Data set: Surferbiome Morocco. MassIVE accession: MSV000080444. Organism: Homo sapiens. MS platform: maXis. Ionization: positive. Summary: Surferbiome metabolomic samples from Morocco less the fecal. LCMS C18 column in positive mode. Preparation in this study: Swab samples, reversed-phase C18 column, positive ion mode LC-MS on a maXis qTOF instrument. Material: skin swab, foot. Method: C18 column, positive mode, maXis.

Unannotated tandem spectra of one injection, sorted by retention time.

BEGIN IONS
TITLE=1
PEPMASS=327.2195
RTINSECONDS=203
95.0516 85
107.0881 53
109.0664 70
125.0595 88
127.0767 91
145.1026 71
151.1312 52
155.1085 54
213.1685 60
251.1678 60
269.1997 62
285.0722 81
291.1115 54
303.0373 67
309.1129 74
309.2153 64
311.1895 100
325.2050 69
END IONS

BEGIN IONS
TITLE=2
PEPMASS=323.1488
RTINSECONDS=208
98.1068 17
99.0473 19
107.0887 16
110.0735 17
156.1152 18
163.0734 17
179.0690 17
181.0482 26
183.1091 19
192.0977 17
193.0894 26
193.1054 17
278.1511 18
278.6978 17
305.1501 17
306.2113 42
307.1875 28
323.1491 100
END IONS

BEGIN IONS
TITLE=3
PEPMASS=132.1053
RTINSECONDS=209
85.0997 10
86.0972 70
95.0089 12
113.0590 10
113.9664 14
115.0417 12
132.1038 100
END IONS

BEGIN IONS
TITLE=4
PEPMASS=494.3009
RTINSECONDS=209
89.0663 27
131.0718 25
133.0877 100
155.1010 22
171.1024 24
177.1159 59
199.1276 54
200.1339 22
211.0781 27
265.1495 31
311.2060 28
327.2068 37
337.1057 46
374.2012 24
381.9739 28
487.8071 25
491.2993 26
492.2597 31
END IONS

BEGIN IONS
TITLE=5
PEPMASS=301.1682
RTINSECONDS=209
95.0864 42
105.0354 25
105.0700 26
125.0250 26
127.0849 29
143.0887 25
166.0593 30
181.1237 26
189.1145 30
227.1307 65
247.1689 25
251.1129 29
263.1674 35
266.1509 29
267.1260 31
267.2014 69
282.0193 25
283.1571 100
END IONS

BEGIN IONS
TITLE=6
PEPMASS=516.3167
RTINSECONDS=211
87.0476 24
133.0869 92
155.0992 46
177.1141 100
199.1280 78
221.1440 44
222.1468 28
225.1561 34
249.1484 31
265.1672 28
287.1835 27
303.1201 26
307.1855 42
337.1085 26
460.4120 25
475.3099 38
499.3031 26
514.3489 31
END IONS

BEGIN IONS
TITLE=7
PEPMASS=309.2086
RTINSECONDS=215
81.0739 48
85.0337 45
105.0680 47
135.0811 46
137.0982 51
139.1196 44
147.0487 49
147.1174 73
157.1063 51
167.1164 46
189.0654 54
191.1429 66
199.1257 49
223.1058 44
290.1388 58
291.1969 96
292.1965 100
293.2156 78
END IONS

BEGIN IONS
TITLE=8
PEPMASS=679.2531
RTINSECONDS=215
81.0775 6
123.0834 8
151.0407 13
159.0873 6
177.0927 7
181.0547 14
211.1309 15
234.1386 6
335.1807 7
337.1043 60
338.1117 8
339.1055 7
345.1674 7
365.1400 100
365.1910 18
366.1405 22
367.2140 10
460.2033 6
END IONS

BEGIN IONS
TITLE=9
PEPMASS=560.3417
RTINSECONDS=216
89.0618 69
102.0680 83
115.0418 45
124.0866 100
153.0924 47
165.0542 55
175.1529 55
177.1096 64
195.0653 49
199.1308 45
221.1436 77
337.1102 61
349.2065 63
351.2164 51
541.2987 53
549.3571 47
557.3005 51
557.8339 45
END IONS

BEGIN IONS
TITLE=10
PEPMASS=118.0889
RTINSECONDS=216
74.9580 4
75.0440 8
106.1016 9
118.0883 100
END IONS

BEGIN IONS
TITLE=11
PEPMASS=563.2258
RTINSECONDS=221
90.0719 9
195.1104 10
221.1395 9
238.0909 11
249.1112 22
249.7821 11
250.1164 13
263.1641 13
317.1745 12
327.6788 9
337.1063 100
338.1107 40
363.1821 10
369.2303 10
452.3056 10
458.5372 12
509.3280 9
530.2465 11
END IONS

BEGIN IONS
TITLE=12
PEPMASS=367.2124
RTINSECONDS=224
101.0622 12
117.0925 15
139.0819 12
151.1138 12
175.1333 16
183.1039 13
195.1007 22
209.1617 13
219.0072 16
225.1119 14
233.0779 11
249.1493 13
263.0961 12
267.1610 13
349.2056 17
365.1380 100
365.1987 49
367.2089 28
END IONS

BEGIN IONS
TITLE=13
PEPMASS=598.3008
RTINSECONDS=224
133.0856 19
145.0809 15
184.0761 84
185.0812 20
193.1320 15
280.1527 24
283.1690 40
285.1556 16
301.1331 15
337.1075 24
389.2001 16
415.2396 15
429.9087 15
444.1200 16
481.2802 19
595.3417 61
596.3536 17
598.2961 100
END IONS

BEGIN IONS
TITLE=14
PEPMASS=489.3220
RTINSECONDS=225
132.1054 15
133.1024 15
159.0883 20
183.1220 13
197.1347 14
209.1286 14
241.1567 15
395.2632 23
397.2749 13
423.2924 18
424.2948 13
435.2866 28
441.3053 24
453.2993 17
454.3030 26
471.3105 26
473.2406 14
489.3216 100
END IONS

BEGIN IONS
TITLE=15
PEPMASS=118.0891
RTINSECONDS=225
83.0872 9
99.0461 7
118.0899 100
END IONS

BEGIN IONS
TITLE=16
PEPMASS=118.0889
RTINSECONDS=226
84.4774 19
86.3494 14
103.0100 16
107.3480 14
107.7933 2
112.3900 14
118.0896 100
END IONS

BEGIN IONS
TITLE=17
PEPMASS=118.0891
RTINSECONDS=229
91.0556 16
116.0652 15
118.0903 100
END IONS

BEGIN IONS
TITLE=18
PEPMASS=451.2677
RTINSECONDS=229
99.0817 12
114.8499 13
130.1576 14
171.1063 17
225.1202 18
241.1432 16
245.1400 24
317.2134 20
324.1512 15
337.1095 18
391.2092 15
431.2294 38
432.2417 14
435.2298 13
435.2713 22
449.2150 40
449.2532 46
451.2680 100
END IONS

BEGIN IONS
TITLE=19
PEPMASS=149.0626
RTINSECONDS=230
81.0327 2
91.0555 2
105.0129 2
105.0357 19
106.0390 2
106.0769 2
111.0746 2
112.9068 1
126.0003 3
137.8866 1
149.0627 100
END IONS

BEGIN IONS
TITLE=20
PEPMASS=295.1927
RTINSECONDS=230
107.0875 36
107.9192 36
125.0666 35
126.0650 36
127.1153 45
137.1314 51
179.1118 36
188.1152 34
193.1624 35
209.1184 100
210.1219 49
253.1043 34
259.1754 38
277.0771 36
277.2333 35
279.1399 65
279.1948 55
293.1726 45
END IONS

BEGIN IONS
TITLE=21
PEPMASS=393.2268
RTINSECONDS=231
118.9266 16
143.1196 16
163.0797 17
184.0776 18
186.1248 16
219.1436 18
223.1441 16
253.1865 16
301.2229 17
357.1950 21
375.1090 17
375.2161 18
375.2553 21
377.3221 22
391.1558 21
391.1673 16
391.2133 29
393.2251 100
END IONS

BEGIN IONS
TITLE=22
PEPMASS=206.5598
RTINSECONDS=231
105.0353 100
119.0892 30
137.0918 30
149.0974 30
150.0211 25
166.1002 44
176.1046 37
177.0873 27
178.9996 32
181.0506 25
189.0963 39
194.0835 55
195.0540 47
195.0783 32
197.0161 43
198.0107 28
199.0834 29
204.0560 39
END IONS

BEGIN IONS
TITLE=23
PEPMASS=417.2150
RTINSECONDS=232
99.0460 45
151.0462 40
169.0878 29
203.0917 28
213.1128 80
231.1277 41
235.1018 32
263.1349 27
265.1411 43
283.1953 27
301.1278 34
303.0922 45
361.2195 28
363.2270 31
379.2448 38
383.2082 70
399.2032 100
401.2154 37
END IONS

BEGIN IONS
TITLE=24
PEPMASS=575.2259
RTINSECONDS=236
94.0829 6
141.0911 5
155.1057 5
183.1374 6
190.1298 5
221.1441 6
235.0840 6
261.1124 38
301.8405 5
335.1776 7
337.1063 100
338.1078 30
339.1128 6
365.1365 16
366.1447 9
490.3341 6
505.3559 5
559.3358 7
END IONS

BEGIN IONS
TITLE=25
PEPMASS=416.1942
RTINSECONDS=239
99.0485 13
105.0343 21
145.0516 12
149.0625 100
150.0649 12
159.1045 14
189.0786 18
193.0876 17
211.1015 13
233.1019 18
245.1394 12
293.1049 19
311.1949 13
337.1362 19
379.2513 22
381.2264 12
383.2486 11
399.1624 22
END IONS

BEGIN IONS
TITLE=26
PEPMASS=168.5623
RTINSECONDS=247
105.0363 100
106.0380 24
107.1463 2
110.1130 22
125.1006 22
133.0124 22
133.0683 20
134.0737 23
139.0539 28
142.1344 22
145.0548 25
149.9530 21
151.0797 26
156.0605 23
157.0524 56
158.8215 11
166.0567 7
END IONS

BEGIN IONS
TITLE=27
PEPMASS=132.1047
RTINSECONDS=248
86.0799 15
86.1006 63
87.1027 9
92.0122 11
132.1048 100
END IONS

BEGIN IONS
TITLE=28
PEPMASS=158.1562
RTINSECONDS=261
81.0882 11
86.0670 11
97.9926 9
102.0916 12
113.9655 5
121.0978 8
122.1061 7
128.9562 8
131.0391 9
139.0188 9
140.1461 10
141.0924 9
146.9668 9
158.1565 100
END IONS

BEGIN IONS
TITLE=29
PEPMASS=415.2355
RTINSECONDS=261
97.1044 15
98.1027 5
107.0886 7
125.0990 33
126.1030 9
143.1128 4
153.0924 4
157.0992 4
171.1052 17
189.1154 14
209.1203 5
227.1306 24
267.1550 5
381.2308 4
381.2612 5
397.2231 9
399.2496 5
415.2343 100
END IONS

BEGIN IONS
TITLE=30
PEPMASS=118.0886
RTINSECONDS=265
93.8923 23
118.0875 100
END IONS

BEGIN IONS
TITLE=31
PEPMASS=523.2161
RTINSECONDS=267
117.0720 12
166.0985 9
195.1289 12
225.1201 8
331.2180 10
343.1548 12
348.1870 11
394.6962 8
403.1750 22
463.1989 17
489.3162 11
491.2939 8
507.2773 8
520.3384 11
521.3030 15
521.3087 14
521.3322 24
523.2150 100
END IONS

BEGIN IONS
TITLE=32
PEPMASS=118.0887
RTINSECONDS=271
83.2830 26
85.9986 12
89.0615 21
118.0891 100
END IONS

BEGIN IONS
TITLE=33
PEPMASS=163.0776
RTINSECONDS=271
82.8699 31
91.0536 30
97.9944 23
100.1252 21
105.0375 86
105.0557 26
106.0359 28
131.0571 27
135.0467 25
138.9929 23
139.9907 28
145.1049 32
163.0789 100
END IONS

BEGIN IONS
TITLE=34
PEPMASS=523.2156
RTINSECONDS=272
117.0707 15
143.0882 13
147.1233 12
170.1156 13
201.1284 20
243.1526 13
257.1524 18
283.1360 14
312.1567 21
337.1077 20
444.1160 13
463.1987 35
520.2947 15
520.3829 15
521.2347 16
521.2906 31
521.3342 31
523.2146 100
END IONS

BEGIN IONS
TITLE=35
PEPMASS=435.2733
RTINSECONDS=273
91.0583 7
109.0725 7
122.0709 8
125.0981 8
127.0804 7
151.1147 7
163.0758 7
171.1109 7
189.1199 8
227.1324 13
245.1416 15
283.1320 7
301.1713 9
415.2384 16
418.2144 7
433.2200 7
433.2589 19
435.2757 100
END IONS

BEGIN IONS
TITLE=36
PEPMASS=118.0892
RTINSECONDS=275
117.0697 10
118.0692 12
118.0894 100
118.1346 15
END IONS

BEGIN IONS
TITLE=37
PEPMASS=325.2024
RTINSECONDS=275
97.0679 58
109.1058 56
113.0660 70
147.1190 58
167.1109 56
183.1403 60
189.0872 59
193.1266 54
195.0624 56
221.1208 58
251.1506 58
303.0349 81
307.1933 100
307.7300 62
308.2129 59
309.1754 62
323.2000 82
325.2047 70
END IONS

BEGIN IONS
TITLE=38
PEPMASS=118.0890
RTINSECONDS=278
109.4922 15
118.0879 100
END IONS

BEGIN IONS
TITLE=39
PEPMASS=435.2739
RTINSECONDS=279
109.0559 5
189.1147 7
227.1299 8
229.1407 6
229.1675 6
234.7775 6
245.0798 8
245.1405 8
245.1701 6
247.1469 5
317.1532 6
335.1864 6
397.2627 10
399.2398 12
401.2649 6
417.2457 5
433.2614 17
435.2708 100
END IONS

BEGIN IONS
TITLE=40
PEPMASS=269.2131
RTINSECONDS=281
96.0541 54
109.1036 45
111.0825 35
123.0832 36
127.0736 39
139.1135 40
149.0571 37
149.1431 42
153.0922 37
159.0319 37
182.0738 35
221.0763 35
233.1949 35
234.2478 38
248.1573 38
251.2012 97
253.1812 42
269.2098 100
END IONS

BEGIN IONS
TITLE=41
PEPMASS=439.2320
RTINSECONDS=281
88.9510 20
101.0622 18
127.1124 19
149.0598 28
165.1265 20
193.1569 19
239.2054 21
245.0762 26
266.1390 20
267.1842 19
358.1686 19
393.7766 19
403.2521 21
407.2719 30
423.3192 18
437.2381 23
437.2800 27
439.2318 100
END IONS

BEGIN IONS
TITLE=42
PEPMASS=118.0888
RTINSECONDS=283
99.0937 4
101.0603 17
113.9633 17
118.0890 100
END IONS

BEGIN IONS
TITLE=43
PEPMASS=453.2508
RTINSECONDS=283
99.0481 19
113.0611 19
123.0392 19
139.0797 20
163.1132 22
189.1829 19
228.1428 19
233.0806 38
290.1760 20
351.2169 26
385.1936 19
416.3183 21
427.7276 19
433.3098 19
435.3224 30
451.2342 23
451.2726 41
453.2473 100
END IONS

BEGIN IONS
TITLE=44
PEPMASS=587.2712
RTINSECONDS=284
91.0575 49
95.0511 46
141.0936 44
143.0884 61
155.0871 46
163.1123 38
167.0876 55
171.1060 39
183.1188 40
227.1464 98
228.1476 39
245.1488 40
269.1375 50
287.1686 67
337.1057 67
467.2267 47
527.2477 100
585.2778 58
END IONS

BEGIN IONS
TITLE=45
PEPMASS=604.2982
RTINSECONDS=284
143.0883 26
157.1006 27
167.0831 28
169.1048 44
183.1128 25
185.1316 27
227.1434 79
228.1489 32
287.1614 63
288.1695 24
293.1770 25
337.1079 29
347.1859 30
365.1434 25
397.2258 26
467.2256 32
527.2492 100
528.2545 23
END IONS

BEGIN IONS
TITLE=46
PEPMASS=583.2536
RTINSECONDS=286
114.1225 4
123.0833 4
195.2263 4
209.1516 3
245.1418 4
253.1582 5
267.1628 7
269.1385 7
290.9553 3
335.2256 4
337.1065 100
337.2360 5
338.1133 28
395.1685 4
463.1913 4
523.2148 5
581.2833 6
581.3509 9
END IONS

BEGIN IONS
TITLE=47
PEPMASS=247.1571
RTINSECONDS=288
89.0250 100
90.0292 17
106.9077 16
108.0349 15
115.0439 16
117.0198 51
119.0893 15
124.0888 15
135.0332 24
145.0891 94
146.0932 23
153.0948 14
173.0848 58
191.0937 41
201.1498 14
211.1301 21
212.1277 14
219.1713 15
END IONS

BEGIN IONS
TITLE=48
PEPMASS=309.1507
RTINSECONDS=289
91.0608 18
96.0892 18
99.0442 18
127.1185 21
137.0616 29
162.0668 28
174.1082 20
175.0800 18
185.0967 30
235.0775 24
268.1099 19
269.1451 29
275.2024 22
289.1863 18
290.1849 19
291.1992 26
293.2158 23
309.1553 100
END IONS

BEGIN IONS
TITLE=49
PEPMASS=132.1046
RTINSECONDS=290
86.0987 63
113.9825 10
132.1049 100
END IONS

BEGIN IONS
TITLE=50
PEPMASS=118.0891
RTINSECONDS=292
76.0773 23
118.0878 100
END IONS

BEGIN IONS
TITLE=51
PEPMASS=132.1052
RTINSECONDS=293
77.0409 13
86.0998 100
115.0055 6
115.9604 14
132.1046 96
END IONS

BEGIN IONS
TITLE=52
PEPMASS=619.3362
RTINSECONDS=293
125.1003 54
171.1040 75
179.1104 33
211.1354 43
227.1297 100
233.0751 31
245.1395 62
275.1602 40
307.1910 78
337.1053 96
401.2225 59
402.2175 30
415.2411 44
431.2337 79
581.3337 33
616.4095 39
617.3521 33
619.3415 44
END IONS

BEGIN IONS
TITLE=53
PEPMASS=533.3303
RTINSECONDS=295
110.0754 24
121.1042 35
184.0756 38
203.1511 25
215.1113 29
216.0628 29
227.1247 37
245.1383 27
262.9189 23
373.2311 81
397.2119 29
424.1129 27
438.2580 25
498.3160 32
515.3251 100
516.2844 26
530.3787 25
531.3098 29
END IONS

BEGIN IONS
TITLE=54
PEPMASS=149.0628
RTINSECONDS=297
79.0568 3
91.0574 5
98.9946 3
105.0360 19
105.0699 2
106.0379 2
117.1040 1
121.0311 4
122.1016 3
130.1144 4
131.0480 4
131.9667 3
133.0284 3
138.0524 4
149.0629 100
END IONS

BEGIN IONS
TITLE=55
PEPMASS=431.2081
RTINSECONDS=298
117.9639 8
118.0877 14
133.0676 100
153.0898 11
169.1240 9
195.1428 8
213.1508 13
245.1405 8
279.1259 10
296.1556 8
297.1374 35
353.1714 8
395.2729 11
395.3141 11
397.2278 11
407.0657 9
429.2842 12
431.2035 10
END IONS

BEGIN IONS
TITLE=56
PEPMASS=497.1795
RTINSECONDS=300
125.0966 9
187.1133 10
233.0822 10
261.1120 14
277.0727 13
277.1147 8
283.1936 8
286.2007 10
298.2496 8
337.1111 11
354.2109 8
362.2448 9
461.2885 11
463.3637 8
480.3081 9
480.3700 9
495.2612 8
497.1804 100
END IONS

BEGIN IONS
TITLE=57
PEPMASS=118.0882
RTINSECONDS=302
109.9963 1
118.0892 100
END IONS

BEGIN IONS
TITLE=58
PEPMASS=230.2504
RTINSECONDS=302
105.0028 14
109.1050 14
110.1255 17
115.0759 12
118.0244 17
149.0125 12
149.0639 15
150.0660 14
163.1139 12
165.1691 15
178.0728 16
186.1358 12
198.0499 13
209.0642 17
210.1319 18
217.1337 17
220.0285 20
230.2497 100
END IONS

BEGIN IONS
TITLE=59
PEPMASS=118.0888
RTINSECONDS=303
77.8594 23
90.4022 13
100.2146 20
118.0882 100
END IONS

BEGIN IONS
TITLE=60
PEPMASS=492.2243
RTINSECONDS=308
105.0364 7
117.0942 13
148.8909 7
149.0255 15
149.0627 20
149.0838 8
163.0776 100
167.0775 7
193.0882 12
221.1214 14
227.1076 8
237.0777 19
341.1024 12
369.1381 7
455.3113 7
456.3539 7
472.3191 6
490.2996 9
END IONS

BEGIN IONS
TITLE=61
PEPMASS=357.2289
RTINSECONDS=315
81.0828 24
105.0374 42
107.0877 23
126.1053 22
163.0801 100
179.0721 30
181.1202 23
191.1153 32
201.1165 32
209.1188 21
215.1814 21
283.0751 21
305.2572 27
321.2303 32
343.1426 21
343.2360 21
355.2838 30
357.2307 70
END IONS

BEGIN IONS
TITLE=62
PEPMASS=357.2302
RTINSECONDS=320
95.0457 17
99.0804 19
105.0351 21
121.0299 27
125.0989 33
163.0777 100
179.0700 30
189.1117 19
199.0498 19
215.1843 23
221.0912 17
252.2638 19
256.1430 19
277.2195 27
295.2261 18
320.1908 17
355.2821 22
357.2288 47
END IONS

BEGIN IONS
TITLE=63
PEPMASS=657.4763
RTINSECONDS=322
117.0938 26
137.1336 16
149.0584 21
173.0944 15
175.1346 31
209.1157 18
227.1284 26
233.1723 16
325.2003 15
337.1068 50
338.1100 100
339.1122 67
340.1164 52
481.2869 16
619.2261 44
621.3698 20
637.3589 18
657.4769 21
END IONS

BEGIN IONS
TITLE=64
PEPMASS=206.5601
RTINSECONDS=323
85.0629 60
97.8783 48
105.0407 74
121.0670 91
165.0871 48
179.0015 100
189.1006 78
190.0859 81
195.0442 61
197.0172 77
END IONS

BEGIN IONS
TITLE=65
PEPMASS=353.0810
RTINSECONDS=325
99.0461 13
106.0502 12
109.1098 11
133.1086 11
139.1147 12
145.1025 11
161.1320 11
189.1225 13
198.1169 11
205.1962 11
219.1446 11
222.1386 11
225.1559 11
237.1653 13
275.2073 11
280.2293 11
319.2352 13
353.0824 100
END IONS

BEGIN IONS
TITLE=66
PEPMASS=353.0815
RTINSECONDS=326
85.0685 16
103.0785 17
103.9684 14
105.0376 26
105.0543 14
125.0982 20
141.0841 13
147.1281 12
149.0585 13
161.0613 12
184.1611 13
217.0691 13
217.0984 12
227.1078 12
267.1647 13
298.1842 12
335.2750 18
353.0819 100
END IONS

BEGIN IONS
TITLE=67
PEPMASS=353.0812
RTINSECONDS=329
93.0715 13
127.0780 14
147.0822 14
149.9261 12
157.1004 12
166.0361 14
185.1335 14
185.1551 12
193.1458 12
211.0288 12
234.1443 13
241.0535 13
261.2230 17
317.2132 14
333.2578 14
337.1994 12
351.2500 12
353.0791 100
END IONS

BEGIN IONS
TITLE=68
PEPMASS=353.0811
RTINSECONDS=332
91.0555 11
101.0643 11
145.1145 14
147.1185 11
159.1222 12
167.0186 13
180.1851 14
181.0720 11
224.0805 11
231.2153 12
273.1622 14
314.8634 12
331.1906 13
337.2433 12
337.4004 11
348.1945 14
351.1212 13
353.0802 100
END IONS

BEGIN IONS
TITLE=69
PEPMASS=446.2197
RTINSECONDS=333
83.0492 10
86.0991 17
132.1044 100
134.1081 12
149.0596 24
187.1513 11
195.1706 11
201.1568 11
231.0552 10
283.1519 12
292.1378 13
301.1598 13
363.2918 14
371.2467 23
375.2552 11
427.2668 21
428.2865 13
444.3003 15
END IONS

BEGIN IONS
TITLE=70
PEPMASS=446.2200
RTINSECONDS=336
86.0988 10
125.0603 6
126.0984 7
130.1234 11
130.1632 7
132.1036 100
133.1051 12
148.1206 9
149.0602 12
163.1111 6
181.0852 6
201.1669 6
249.1821 6
274.1661 6
303.1888 6
386.2040 6
428.2747 7
430.2671 6
END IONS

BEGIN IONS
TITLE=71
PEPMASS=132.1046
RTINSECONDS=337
86.0984 95
113.9662 12
132.1052 100
END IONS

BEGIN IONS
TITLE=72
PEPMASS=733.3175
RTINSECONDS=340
171.1034 18
175.1334 23
233.1756 17
239.0872 29
240.0885 19
256.1555 18
337.1038 17
371.2097 18
373.1851 22
433.2074 41
493.2373 29
553.2542 18
613.2706 37
673.3055 38
674.3000 24
699.4170 23
715.5306 21
733.3120 100
END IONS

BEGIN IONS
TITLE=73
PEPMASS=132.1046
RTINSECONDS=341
86.0989 63
87.0990 12
114.0650 14
117.0459 16
132.1051 100
END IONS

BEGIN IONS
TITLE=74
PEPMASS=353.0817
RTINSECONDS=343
109.1062 8
125.0967 7
131.0868 7
137.0965 7
145.1109 8
151.1506 7
185.0292 7
191.1867 7
245.2289 8
261.1332 8
267.0475 7
268.9907 9
313.1857 18
331.1944 8
335.2810 9
351.1240 100
351.2149 14
353.0834 13
END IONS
